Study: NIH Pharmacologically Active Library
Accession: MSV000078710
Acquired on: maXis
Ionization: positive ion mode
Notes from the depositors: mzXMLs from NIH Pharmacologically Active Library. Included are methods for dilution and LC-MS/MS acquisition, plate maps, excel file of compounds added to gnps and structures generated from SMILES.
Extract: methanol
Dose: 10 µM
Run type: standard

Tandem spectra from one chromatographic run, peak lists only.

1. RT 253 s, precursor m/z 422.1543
mz = [285.1112, 422.1551, 341.1364, 216.9464, 267.1008, 191.0276, 214.8961, 419.2678, 312.1066, 214.9166, 253.9619, 319.9333, 284.1907, 100.8612]
intensity = [100, 81, 80, 62, 57, 55, 54, 54, 53, 52, 51, 51, 47, 45]

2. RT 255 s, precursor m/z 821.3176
mz = [422.1565, 423.1602, 363.1287, 341.1353, 424.1600, 364.1307, 624.1135, 613.1578, 310.1250, 282.1201, 307.9151, 428.8530, 434.3734, 503.8940]
intensity = [100, 55, 29, 25, 21, 16, 16, 15, 14, 14, 13, 13, 13, 13]

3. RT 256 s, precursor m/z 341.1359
mz = [239.1153, 253.0584, 202.2211, 205.0072, 267.1054, 325.1088, 197.1024, 237.0484, 58.9949, 165.0752, 187.9833, 235.0912, 252.0684, 255.0995]
intensity = [100, 67, 60, 56, 55, 52, 51, 51, 50, 50, 50, 48, 48, 47]

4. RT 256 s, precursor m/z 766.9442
mz = [186.0631, 393.9662, 117.0413, 301.9196, 396.9497, 233.9573, 269.9316, 395.9663, 118.0487, 187.0539, 273.9345, 320.9199, 103.0702, 330.0007]
intensity = [100, 95, 77, 63, 53, 41, 37, 37, 34, 33, 33, 32, 32, 32]

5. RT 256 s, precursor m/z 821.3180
mz = [422.1560, 423.1587, 409.9284, 363.1270, 257.9996, 123.0395, 420.9344, 342.1473, 253.9141, 423.2326, 280.9377, 623.8446, 661.5132, 251.0991]
intensity = [100, 49, 26, 22, 21, 20, 20, 17, 15, 15, 15, 15, 15, 14]

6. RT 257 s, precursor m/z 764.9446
mz = [393.9685, 186.0611, 395.9620, 117.0419, 299.9158, 422.1484, 394.9681, 209.9768, 356.1233, 252.8687, 301.9099, 431.8384, 250.3052, 187.0651]
intensity = [100, 86, 48, 42, 16, 16, 15, 12, 11, 11, 10, 10, 9, 9]

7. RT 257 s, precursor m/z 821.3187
mz = [422.1548, 423.1566, 341.1378, 286.1092, 424.1623, 392.1075, 313.1165, 363.1194, 364.1187, 372.9381, 239.1093, 81.0767, 316.9709, 342.1329]
intensity = [100, 49, 17, 15, 12, 10, 10, 9, 8, 8, 7, 7, 7, 7]

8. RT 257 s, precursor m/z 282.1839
mz = [184.1111, 91.0550, 92.1199, 182.0975, 269.9154, 183.1061, 213.9809, 185.1425, 224.1318, 235.9405, 212.1418, 226.1537, 168.0757, 177.0485]
intensity = [100, 39, 39, 37, 37, 36, 36, 35, 34, 34, 32, 30, 28, 28]

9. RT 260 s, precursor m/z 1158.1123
mz = [237.1081, 238.1087, 969.5878, 943.9600, 181.0489, 165.1342, 241.0586, 88.1162, 891.8730, 133.9829, 813.3064, 237.1389, 205.7549, 325.9388]
intensity = [100, 32, 23, 20, 20, 19, 17, 16, 16, 16, 15, 15, 15, 14]

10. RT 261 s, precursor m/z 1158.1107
mz = [237.1058, 239.1109, 943.9894, 881.3472, 1016.3235, 826.7233, 880.2662, 161.0216, 236.1577, 346.2762, 710.7759, 767.9280, 587.7778, 672.9328]
intensity = [100, 21, 18, 17, 14, 13, 13, 12, 12, 12, 12, 12, 11, 11]

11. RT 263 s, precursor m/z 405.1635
mz = [131.0859, 165.0875, 239.1063, 117.0665, 197.0634, 269.9219, 212.0780, 133.0903, 193.0549, 129.0654, 115.0552, 135.0835, 131.1206, 162.1373]
intensity = [100, 39, 33, 31, 28, 28, 27, 24, 23, 23, 22, 22, 22, 22]

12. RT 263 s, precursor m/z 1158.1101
mz = [237.1086, 238.1132, 1014.5024, 944.0066, 98.0564, 865.5873, 241.0614, 104.9253, 804.7175, 823.8065, 1103.3939, 237.0638, 1138.5525, 45.9850]
intensity = [100, 17, 11, 10, 10, 10, 9, 9, 8, 8, 8, 8, 8, 7]

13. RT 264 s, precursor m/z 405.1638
mz = [131.0843, 163.0594, 239.1076, 132.0888, 129.0701, 116.0599, 323.9255, 103.0538, 80.9441, 167.0148, 165.0853, 169.0317, 368.4349, 145.1138]
intensity = [100, 37, 31, 20, 20, 18, 15, 14, 14, 13, 13, 13, 13, 12]

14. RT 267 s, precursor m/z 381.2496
mz = [310.1782, 105.0318, 110.0964, 104.0504, 198.9680, 220.0089, 180.0832, 145.0468, 202.1108, 107.0667, 212.0403, 312.8947, 367.1908, 275.9096]
intensity = [100, 80, 52, 40, 40, 39, 35, 31, 30, 30, 30, 29, 29, 27]

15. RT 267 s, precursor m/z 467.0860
mz = [425.0593, 274.1104, 230.0254, 258.9993, 227.0026, 148.9513, 166.0536, 405.8244, 229.0092, 244.9928, 335.0132, 387.1390, 416.0364, 330.0516]
intensity = [100, 50, 48, 47, 45, 43, 43, 43, 40, 40, 39, 38, 38, 36]

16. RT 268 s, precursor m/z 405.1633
mz = [131.0846, 129.0679, 116.0620, 132.0883, 273.0914, 115.0535, 239.1081, 149.0539, 91.0522, 130.0738, 149.0387, 169.0295, 165.0834, 163.0743]
intensity = [100, 18, 17, 13, 10, 10, 9, 8, 7, 7, 7, 7, 6, 6]

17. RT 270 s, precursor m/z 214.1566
mz = [171.1027, 214.1561, 156.0811, 189.0794, 130.0675, 173.1191, 153.1047, 142.0255, 169.0836, 200.0871, 143.0807, 172.1100, 183.0899, 170.0960]
intensity = [100, 59, 28, 21, 19, 19, 18, 18, 18, 18, 17, 16, 16, 16]

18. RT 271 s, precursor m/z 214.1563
mz = [171.1039, 172.1068, 214.1583, 148.9758, 170.0917, 156.8588, 158.0927, 171.1277, 142.0161, 172.9098, 184.0972, 144.0968, 168.0810, 152.0624]
intensity = [100, 33, 33, 22, 22, 20, 19, 19, 18, 18, 18, 18, 18, 17]

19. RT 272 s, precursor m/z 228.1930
mz = [158.0971, 172.0759, 187.0950, 188.9728, 105.0661, 160.1188, 95.0889, 126.9651, 200.1113, 184.9748, 186.0932, 138.9540, 144.0777, 101.9597]
intensity = [100, 99, 71, 54, 53, 50, 43, 43, 43, 42, 39, 35, 35, 32]

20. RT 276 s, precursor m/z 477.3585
mz = [266.1534, 250.1788, 304.8980, 251.1785, 145.0996, 202.9607, 267.1640, 304.1894, 178.0776, 346.8060, 222.0746, 405.1673, 222.1101, 251.1170]
intensity = [100, 65, 19, 19, 17, 17, 17, 16, 16, 16, 16, 15, 15, 15]

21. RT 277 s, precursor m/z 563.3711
mz = [563.3741, 327.1615, 524.2779, 270.9170, 448.1538, 413.3653, 197.0771, 314.1775, 410.8560, 445.7763, 191.9062, 281.1180, 318.1236, 326.8987]
intensity = [100, 6, 5, 5, 5, 5, 4, 4, 4, 4, 4, 4, 4, 4]

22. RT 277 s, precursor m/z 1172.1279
mz = [251.1238, 253.1295, 944.0104, 141.1705, 155.9526, 117.9166, 807.1473, 251.0394, 252.1282, 102.1185, 610.0322, 249.1131, 250.1810, 509.9797]
intensity = [100, 38, 30, 24, 24, 20, 19, 18, 17, 16, 15, 15, 15, 15]

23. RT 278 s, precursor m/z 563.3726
mz = [563.3749, 365.0011, 548.5382, 450.7744, 546.9590, 404.0382, 297.9144, 298.2477, 357.3187, 541.1882, 448.2846, 237.0455, 264.0485, 552.7277]
intensity = [100, 4, 4, 3, 3, 3, 3, 3, 3, 3, 3, 3, 3, 3]

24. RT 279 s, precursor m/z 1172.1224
mz = [251.1233, 252.1282, 943.9667, 250.1635, 341.0366, 187.8580, 260.1719, 1121.4246, 253.1283, 850.7194, 673.8364, 107.9645, 269.1410, 631.1644]
intensity = [100, 49, 26, 23, 19, 14, 13, 13, 13, 13, 13, 12, 11, 11]

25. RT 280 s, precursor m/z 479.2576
mz = [250.1760, 251.1834, 138.0451, 392.0500, 117.9275, 294.0860, 191.1680, 319.0546, 267.1540, 297.0851, 251.1239, 279.0709, 233.0512, 331.0288]
intensity = [100, 17, 14, 12, 12, 12, 11, 11, 11, 11, 10, 10, 10, 10]

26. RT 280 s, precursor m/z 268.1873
mz = [197.1083, 198.1194, 183.0898, 144.0793, 170.0193, 46.0377, 105.0726, 156.9867, 184.0933, 190.1210, 175.0599, 196.0227, 158.0876, 174.1210]
intensity = [100, 67, 43, 42, 39, 37, 34, 34, 34, 30, 30, 28, 28, 28]

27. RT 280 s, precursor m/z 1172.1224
mz = [251.1233, 252.1402, 847.5703, 556.6422, 250.1790, 253.1094, 214.9341, 267.1107, 150.0637, 822.1171, 301.1353, 943.9764, 648.2758, 828.7677]
intensity = [100, 45, 36, 33, 30, 30, 30, 28, 28, 28, 25, 25, 23, 23]

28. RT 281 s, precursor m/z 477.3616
mz = [250.1749, 251.1785, 174.1367, 285.0204, 278.8566, 475.3096, 218.9680, 252.1222, 249.1130, 321.8585, 189.1806, 289.9431, 316.9602, 136.0620]
intensity = [100, 17, 15, 12, 12, 12, 11, 11, 10, 10, 10, 10, 9, 8]

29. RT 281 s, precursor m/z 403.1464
mz = [131.0858, 160.1122, 99.0404, 247.1316, 135.0799, 218.9916, 362.2644, 132.0841, 149.0947, 163.0717, 98.1353, 124.9987, 341.2351, 137.0389]
intensity = [100, 51, 36, 34, 31, 31, 31, 31, 30, 30, 30, 30, 30, 28]

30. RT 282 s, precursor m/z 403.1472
mz = [131.0835, 163.0697, 129.0674, 117.0649, 387.1076, 115.0517, 269.0069, 173.1294, 80.0547, 238.0829, 237.0844, 225.0951, 243.0456, 271.0804]
intensity = [100, 69, 39, 39, 27, 27, 23, 22, 22, 21, 21, 19, 19, 19]

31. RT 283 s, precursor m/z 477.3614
mz = [250.1765, 251.1769, 181.0754, 107.9623, 187.8878, 315.2118, 141.0994, 157.0829, 231.0406, 225.1459, 250.1412, 137.8508, 197.0521, 323.2166]
intensity = [100, 48, 19, 17, 17, 17, 15, 15, 15, 14, 14, 14, 14, 14]

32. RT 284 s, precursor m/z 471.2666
mz = [250.1751, 247.1277, 248.1301, 119.0518, 266.1352, 245.1235, 173.0273, 241.0922, 265.1311, 306.0944, 364.4495, 249.1128, 333.1066, 118.1046]
intensity = [100, 87, 31, 26, 22, 21, 21, 21, 20, 20, 20, 19, 19, 19]

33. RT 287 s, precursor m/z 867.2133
mz = [423.0474, 465.0727, 425.0494, 467.0690, 466.0669, 424.0536, 427.0351, 291.0761, 427.4073, 282.0999, 328.6571, 587.1307, 466.1201, 61.0069]
intensity = [100, 64, 49, 38, 36, 33, 21, 19, 13, 12, 12, 12, 11, 11]

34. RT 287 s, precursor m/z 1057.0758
mz = [943.9803, 136.0702, 695.6219, 488.0517, 370.8229, 579.2957, 133.9788, 600.7710, 472.8478, 371.1757, 596.7723, 678.5200, 907.0521, 226.9565]
intensity = [100, 70, 57, 56, 48, 48, 44, 44, 42, 41, 41, 41, 41, 38]

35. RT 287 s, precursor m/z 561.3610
mz = [561.3595, 358.9193, 281.1246, 261.1422, 349.9598, 156.8536, 261.1712, 340.2099, 136.0596, 441.0902, 192.9719, 207.0643, 260.0626, 402.8226]
intensity = [100, 53, 38, 37, 36, 36, 36, 35, 33, 32, 31, 31, 31, 31]

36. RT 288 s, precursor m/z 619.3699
mz = [321.1795, 339.1915, 322.1839, 340.1965, 323.1882, 225.0863, 319.3708, 135.0331]
intensity = [100, 30, 24, 8, 5, 4, 4, 4]

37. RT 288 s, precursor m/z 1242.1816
mz = [943.9899, 944.9756, 321.1850, 1000.3511, 930.9886, 1053.0844, 347.3991, 667.7479, 1233.6945, 292.0923, 877.2680, 522.8704, 995.2584, 945.0362]
intensity = [100, 45, 29, 25, 24, 24, 23, 23, 21, 21, 21, 20, 19, 19]

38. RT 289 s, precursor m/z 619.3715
mz = [321.1811, 322.1836, 339.1903, 340.1954, 323.1849]
intensity = [100, 29, 22, 6, 5]

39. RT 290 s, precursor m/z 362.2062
mz = [321.1786, 339.1862, 184.0850, 139.0970, 226.0190, 259.1872, 197.0914, 302.2484, 129.0683, 169.0965, 131.0796, 107.0811, 165.0676, 260.0595]
intensity = [100, 31, 25, 24, 24, 24, 23, 22, 22, 22, 21, 21, 20, 20]

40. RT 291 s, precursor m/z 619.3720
mz = [321.1811, 339.1910, 322.1848, 340.1942]
intensity = [100, 31, 26, 11]

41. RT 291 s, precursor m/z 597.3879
mz = [299.2000, 300.2001, 281.1876, 117.0902, 211.1110, 185.1392, 119.0846, 171.1162, 231.1728, 301.1948, 299.3290, 95.9997, 187.1193, 336.8518]
intensity = [100, 16, 12, 11, 11, 10, 8, 8, 8, 8, 8, 7, 7, 7]

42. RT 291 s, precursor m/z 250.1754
mz = [130.0766, 165.0727, 117.0723, 120.0377, 179.0830, 115.0275, 156.0818, 95.0252, 187.0894, 208.1109, 183.0845, 99.9458, 133.0605, 154.0642]
intensity = [100, 94, 72, 72, 64, 59, 59, 56, 55, 54, 52, 50, 50, 48]

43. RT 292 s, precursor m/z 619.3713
mz = [321.1812, 339.1902, 322.1824, 117.0903, 323.1857, 290.9709, 494.9489, 420.3918, 400.6884, 199.0972, 274.8494, 545.3442, 617.2307, 321.1162]
intensity = [100, 40, 31, 13, 11, 9, 8, 8, 8, 7, 7, 7, 7, 7]

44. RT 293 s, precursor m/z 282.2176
mz = [182.0948, 184.1689, 212.1679, 197.1260, 196.1236, 106.0660, 198.1213, 107.0688, 169.0914, 184.1079, 277.2303, 133.0674, 168.0835, 123.0815]
intensity = [100, 60, 51, 50, 50, 44, 43, 39, 39, 39, 39, 37, 37, 37]

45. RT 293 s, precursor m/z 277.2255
mz = [106.0638, 132.0776, 98.0978, 110.0938, 184.1684, 112.1141, 134.0957, 107.0673, 123.1037, 130.0641, 152.9471, 76.9528, 170.1568, 120.0791]
intensity = [100, 26, 20, 19, 19, 18, 18, 12, 12, 11, 11, 10, 10, 10]

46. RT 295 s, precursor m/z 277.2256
mz = [106.0639, 132.0794, 184.1678, 107.0651, 110.0960, 198.9258, 71.8999, 98.0248, 120.0791, 149.0970, 91.0550, 104.0483, 117.0597, 98.0981]
intensity = [100, 32, 23, 15, 15, 13, 12, 11, 11, 10, 9, 8, 8, 8]

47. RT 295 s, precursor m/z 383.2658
mz = [196.1109, 91.0514, 114.0918, 170.1528, 222.1291, 130.0629, 197.1134, 90.9809, 148.0756, 204.1531, 316.1950, 120.0814, 128.9891, 286.8703]
intensity = [100, 47, 32, 23, 23, 19, 16, 11, 10, 9, 9, 9, 9, 8]

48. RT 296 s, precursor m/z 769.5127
mz = [184.1674, 367.2725, 185.1715, 368.2805, 196.1054, 170.1541, 673.7118, 489.6623, 183.1813, 297.2068, 89.8812, 73.0487, 123.9441, 172.7996]
intensity = [100, 80, 45, 21, 20, 17, 17, 16, 15, 15, 15, 14, 14, 14]

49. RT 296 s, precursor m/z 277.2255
mz = [106.0647, 184.1676, 87.9238, 132.0817, 148.9610, 91.0550, 145.0611, 96.0797, 169.0990, 173.1085, 92.0568, 185.1721, 105.0333, 98.0918]
intensity = [100, 14, 13, 11, 11, 11, 10, 10, 10, 10, 10, 10, 9, 9]

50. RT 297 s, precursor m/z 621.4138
mz = [621.4191, 619.3925, 381.2166, 395.4778, 128.9462, 442.8685, 313.1304, 128.0730, 475.7173, 267.9242, 366.9694, 603.1052, 533.1057, 292.1705]
intensity = [100, 40, 24, 24, 23, 23, 22, 21, 21, 20, 20, 20, 20, 19]

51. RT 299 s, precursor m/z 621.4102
mz = [619.3887, 304.8909, 315.1231, 436.4292, 569.9348, 134.9961, 338.3842, 458.8094, 279.8214, 336.3953, 418.8179, 354.8773, 236.1539, 429.1663]
intensity = [100, 86, 86, 84, 78, 75, 75, 70, 67, 66, 66, 63, 61, 61]

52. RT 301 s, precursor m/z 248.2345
mz = [248.2363, 106.0652, 164.1380, 105.9717, 174.0946, 164.0131, 163.1327, 176.1385, 205.1897, 120.0813, 182.9121, 191.1623, 148.9926, 165.9279]
intensity = [100, 45, 36, 33, 31, 30, 28, 26, 26, 25, 25, 24, 23, 23]

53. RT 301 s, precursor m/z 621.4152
mz = [621.4154, 619.4000, 445.7215, 350.8801, 417.4258, 520.3065, 387.0918, 456.9863, 315.0953, 453.9533, 304.9777, 354.9971, 432.1029, 480.9412]
intensity = [100, 42, 34, 33, 32, 31, 29, 26, 25, 25, 24, 23, 23, 23]

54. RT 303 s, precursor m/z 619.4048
mz = [619.4048, 138.0356, 270.1802, 450.9136, 501.7381, 270.8677, 419.2456, 202.1079, 221.0937, 524.3005, 328.1774, 518.9732, 545.2238, 194.8455]
intensity = [100, 35, 33, 31, 29, 29, 28, 26, 26, 26, 25, 25, 23, 22]

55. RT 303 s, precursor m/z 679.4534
mz = [679.4578, 510.3395, 354.3488, 339.8027, 376.8381, 504.7657, 315.1627, 345.1400, 438.1816, 638.9742, 659.2682, 235.0853, 272.2061, 469.1979]
intensity = [100, 12, 12, 11, 11, 11, 10, 9, 9, 9, 9, 9, 9, 9]

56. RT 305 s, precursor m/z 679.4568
mz = [679.4575, 203.0286, 315.1626, 485.9431, 668.9728, 266.0802, 275.0738, 532.5363, 492.0880, 331.1264, 521.9424, 359.1985, 429.2735, 496.8149]
intensity = [100, 6, 5, 5, 5, 4, 4, 4, 4, 4, 4, 4, 4, 4]

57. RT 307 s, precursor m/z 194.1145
mz = [151.0629, 150.0523, 134.0605, 106.0619, 61.9652, 166.0869, 133.8722, 135.0585, 141.0782, 134.0980, 148.1096, 83.9861, 122.0612, 137.0738]
intensity = [100, 95, 65, 41, 25, 24, 24, 22, 20, 19, 19, 19, 19, 18]

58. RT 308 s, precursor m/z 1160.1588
mz = [239.1576, 943.9856, 240.1598, 107.9686, 142.0302, 800.7811, 688.6470, 239.0384, 263.1629, 604.8712, 139.0712, 237.1833, 202.1051, 237.1190]
intensity = [100, 64, 57, 22, 21, 20, 17, 16, 16, 16, 15, 15, 15, 15]

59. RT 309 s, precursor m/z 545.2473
mz = [249.1106, 241.0804, 249.1861, 131.0895, 221.1232, 91.0531, 301.8089, 320.9698, 459.9994, 277.1772, 453.9575, 337.8606, 250.1133, 208.0966]
intensity = [100, 42, 30, 23, 19, 19, 19, 18, 18, 16, 16, 15, 15, 14]

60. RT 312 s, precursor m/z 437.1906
mz = [437.1937, 303.1212, 254.9011, 288.9808, 156.9456, 316.8745, 121.0887, 359.2356, 134.9450, 209.0248, 169.0501, 229.0720, 249.1063, 312.9046]
intensity = [100, 53, 24, 24, 23, 23, 22, 22, 22, 20, 19, 19, 19, 18]

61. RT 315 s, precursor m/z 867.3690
mz = [453.1661, 454.1672, 455.1638, 437.1920, 416.2308]
intensity = [100, 32, 10, 5, 5]

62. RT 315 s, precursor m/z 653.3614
mz = [437.1929, 438.1936, 475.2961, 396.2103, 303.1103, 357.3747, 222.2701, 273.8534, 455.1922, 239.0721, 454.1143, 303.1380, 346.2275, 214.9192]
intensity = [100, 47, 11, 10, 10, 9, 8, 8, 8, 8, 8, 8, 8, 7]

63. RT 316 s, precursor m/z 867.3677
mz = [453.1652, 454.1756, 380.1760, 469.0555, 691.8055, 243.9378, 455.1719, 272.9091, 226.9505, 439.1820, 511.3425, 665.0761, 672.9581, 288.9276]
intensity = [100, 61, 15, 15, 15, 14, 13, 13, 12, 11, 11, 11, 10, 10]

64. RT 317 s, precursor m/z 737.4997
mz = [737.4917, 566.9356, 575.2119, 423.1959, 438.1856, 211.0994, 431.1643, 160.0254, 556.7920, 559.0487, 680.7878, 633.2261, 671.0593, 270.9726]
intensity = [100, 12, 10, 10, 9, 9, 9, 9, 9, 9, 9, 7, 7, 7]

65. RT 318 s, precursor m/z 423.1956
mz = [423.1968, 374.8159, 184.9014, 290.8621, 202.1050, 276.8823, 200.1038, 214.1496, 252.8906, 349.4201, 229.0723, 288.1393, 357.2168, 107.9830]
intensity = [100, 33, 29, 29, 29, 29, 28, 27, 27, 26, 24, 23, 23, 22]

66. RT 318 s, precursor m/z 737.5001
mz = [737.4976, 574.4003, 355.8413, 222.0269, 566.7410, 187.0593, 233.9329, 507.1157, 329.2419, 342.9172, 566.9922, 321.2408, 567.3003, 150.9792]
intensity = [100, 13, 12, 12, 11, 11, 10, 10, 9, 9, 9, 9, 9, 9]

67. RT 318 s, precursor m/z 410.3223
mz = [410.3249, 197.1891, 246.1218, 356.1943, 294.3451, 250.1507, 268.1262, 323.2274, 128.9507, 238.8660, 303.1208, 145.1018, 345.2506, 257.0924]
intensity = [100, 49, 48, 48, 46, 44, 44, 42, 41, 37, 37, 36, 36, 35]

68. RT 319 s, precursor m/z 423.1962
mz = [423.1910, 202.1106, 190.9174, 185.1098, 205.9002, 233.1481, 177.0430, 266.0443, 263.2209, 260.2423, 151.9566, 220.9308, 244.8867, 355.1845]
intensity = [100, 25, 25, 23, 22, 22, 22, 20, 20, 19, 19, 19, 19, 19]

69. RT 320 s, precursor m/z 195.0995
mz = [121.0269, 149.0584, 95.0519, 123.0351, 116.9675, 123.0815, 86.9263, 152.9939, 174.9782, 186.9805, 139.0383, 149.1700]
intensity = [100, 37, 27, 23, 22, 22, 21, 21, 21, 17, 13, 8]

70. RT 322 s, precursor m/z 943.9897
mz = [291.1508, 944.0006, 459.9953, 611.4437, 804.0060, 783.3264, 780.6492, 562.3053, 375.1205, 556.8154, 263.9222, 437.1895, 881.0510, 381.1079]
intensity = [100, 46, 40, 39, 39, 38, 37, 36, 34, 34, 34, 34, 34, 31]

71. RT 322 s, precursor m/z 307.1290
mz = [137.0578, 178.9764, 250.9100, 128.8920, 223.1286, 132.0796, 264.1422, 215.0244, 248.1055, 195.1262, 227.8750, 305.3115, 227.8990]
intensity = [100, 48, 48, 45, 43, 35, 34, 32, 32, 28, 25, 20, 13]

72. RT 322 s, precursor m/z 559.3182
mz = [291.1560, 292.1614, 304.9047, 263.7444, 209.0597, 240.0704, 122.0919, 135.1488, 298.8391, 313.2256, 404.7824, 455.9190, 290.1973, 393.0316]
intensity = [100, 27, 22, 17, 17, 16, 16, 16, 16, 15, 14, 14, 13, 13]

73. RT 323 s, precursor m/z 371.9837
mz = [100.9491, 141.0640, 277.2071, 170.9886, 52.9685, 133.0834, 95.0620, 291.1474, 319.9793, 328.7582, 152.0222, 113.9604, 121.0333, 229.0814]
intensity = [100, 54, 54, 53, 52, 52, 48, 47, 45, 45, 43, 42, 42, 41]

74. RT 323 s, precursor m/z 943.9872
mz = [943.9958, 613.4876, 232.1402, 749.7567, 335.9900, 329.2526, 510.8202, 515.7490, 340.1914, 291.1503, 397.0071, 420.7547, 492.7679, 507.8061]
intensity = [100, 48, 47, 46, 43, 42, 42, 41, 40, 39, 39, 39, 39, 39]

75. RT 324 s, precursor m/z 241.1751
mz = [171.1055, 172.1063, 65.0453, 158.0899, 239.1460, 141.0639, 107.0831, 170.0840, 129.9562, 156.0767, 195.0928, 210.1114, 64.9843, 181.1236]
intensity = [100, 55, 44, 40, 38, 36, 35, 35, 32, 32, 32, 32, 31, 31]

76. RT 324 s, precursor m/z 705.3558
mz = [437.1927, 438.1959, 237.7476, 154.0073, 435.3775, 273.9227, 291.1583, 677.9703, 144.9316, 218.9177, 519.3352, 527.8017, 303.1138, 387.8361]
intensity = [100, 45, 32, 30, 30, 27, 27, 27, 26, 26, 26, 25, 25, 24]

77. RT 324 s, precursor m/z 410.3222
mz = [239.0352, 366.2719, 133.0558, 288.0919, 397.1578, 305.2766, 184.1659, 259.9117, 358.9041, 135.1163, 396.3728, 109.0633, 320.1786, 270.2161]
intensity = [100, 95, 80, 76, 76, 75, 69, 69, 69, 65, 65, 60, 55, 53]

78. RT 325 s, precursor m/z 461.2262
mz = [131.0836, 116.0609, 405.1668, 461.2297, 132.0882, 273.0875, 240.1168, 239.1008, 129.0699, 307.0748, 165.0739, 332.0733, 275.1035, 105.0680]
intensity = [100, 40, 34, 22, 22, 20, 16, 15, 13, 13, 12, 12, 11, 11]

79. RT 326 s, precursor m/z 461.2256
mz = [131.0845, 116.0617, 405.1658, 129.0687, 273.0928, 115.0534, 165.0738, 197.0629, 132.0883, 207.0911, 329.1433, 116.0801, 385.2223, 386.2099]
intensity = [100, 27, 22, 21, 18, 16, 13, 12, 12, 11, 10, 9, 9, 9]

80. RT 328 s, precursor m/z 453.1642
mz = [172.1139, 184.1039, 234.1919, 160.0229, 130.0766, 214.9194, 319.9509, 133.9782, 260.1269, 272.2027, 359.2513, 290.0854, 301.9059, 134.0611]
intensity = [100, 47, 44, 43, 42, 42, 40, 39, 39, 38, 38, 37, 35, 34]

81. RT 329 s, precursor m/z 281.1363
mz = [133.0665, 121.0321, 187.1494, 193.0827, 101.9496, 177.1227, 142.0778, 103.0488, 205.0303, 215.1005, 170.0998, 105.0314, 107.0832, 149.0267]
intensity = [100, 45, 34, 32, 27, 27, 25, 25, 25, 24, 23, 23, 23, 22]

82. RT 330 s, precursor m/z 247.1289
mz = [98.9778, 133.0624, 188.1364, 160.0968, 94.9961, 164.9245, 175.0046, 189.0220, 227.0677, 105.0695, 128.9938, 157.0158, 104.0545, 145.0301]
intensity = [100, 65, 58, 53, 48, 45, 44, 41, 41, 38, 37, 37, 36, 34]

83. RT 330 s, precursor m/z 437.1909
mz = [437.1934, 133.0628, 47.9066, 119.9680, 124.9879, 357.1157, 281.0714, 187.0199, 262.9146, 308.8590, 103.0479, 105.0681, 107.0920, 189.0138]
intensity = [100, 39, 24, 23, 22, 22, 21, 21, 20, 20, 19, 19, 19, 19]

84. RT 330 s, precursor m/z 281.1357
mz = [133.0633, 171.1137, 113.0148, 57.0452, 162.9469, 105.0696, 224.9879, 54.0650, 205.1215, 91.0570, 225.0536, 103.0499, 211.1053, 155.0789]
intensity = [100, 28, 26, 22, 22, 21, 20, 20, 20, 19, 18, 17, 15, 14]

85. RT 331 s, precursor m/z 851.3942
mz = [437.1902, 438.1962, 808.0145, 165.1188, 378.8424, 675.9722, 757.7249, 638.9392, 336.1291, 453.8647, 563.8171, 182.9042, 436.8745, 436.9369]
intensity = [100, 33, 11, 9, 9, 9, 7, 7, 7, 6, 6, 6, 6, 6]

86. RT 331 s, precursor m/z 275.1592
mz = [143.9391, 120.0792, 163.1121, 188.1009, 188.1446, 230.0889, 198.9232, 142.1228, 191.1665, 106.0661, 119.0889, 121.0979, 190.9864, 205.1814]
intensity = [100, 98, 95, 93, 93, 91, 86, 84, 82, 77, 77, 77, 68, 66]

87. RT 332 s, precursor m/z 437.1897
mz = [133.0668, 291.8510, 127.0300, 285.1245, 228.1216, 116.0995, 134.0658, 282.8829, 131.0797, 234.0275, 200.9411, 285.0463, 219.0240, 239.0939]
intensity = [100, 71, 62, 60, 59, 56, 56, 56, 55, 53, 52, 51, 48, 47]

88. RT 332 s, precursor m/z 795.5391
mz = [795.5353, 323.1590, 459.1123, 386.1293, 425.1227, 631.0994, 133.9759, 134.0612, 162.9087, 534.0165, 487.4235, 289.1811, 447.2653, 350.0122]
intensity = [100, 21, 20, 20, 20, 20, 18, 18, 18, 18, 18, 17, 17, 17]

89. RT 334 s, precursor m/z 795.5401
mz = [795.5466, 663.4498, 511.4864, 371.8509, 717.4984, 210.1172, 376.0694, 400.0430, 671.7142, 715.9478, 377.8703, 505.7407, 419.1193, 496.9878]
intensity = [100, 28, 26, 24, 21, 20, 20, 20, 19, 19, 18, 18, 17, 17]

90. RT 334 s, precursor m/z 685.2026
mz = [354.0971, 355.0974, 298.0322, 356.0900, 202.0992, 339.0787, 201.0847, 428.9679, 176.9926, 257.9802, 145.1545, 344.6515, 447.1215, 489.1996]
intensity = [100, 28, 26, 16, 12, 12, 11, 11, 10, 10, 10, 10, 10, 10]

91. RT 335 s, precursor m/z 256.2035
mz = [171.1039, 256.2032, 170.0930, 211.1194, 172.1113, 184.1079, 156.1388, 154.1406, 152.0718, 162.0155, 108.9946, 172.0783, 180.0856, 229.9919]
intensity = [100, 70, 30, 20, 18, 17, 17, 17, 15, 15, 15, 15, 15, 14]
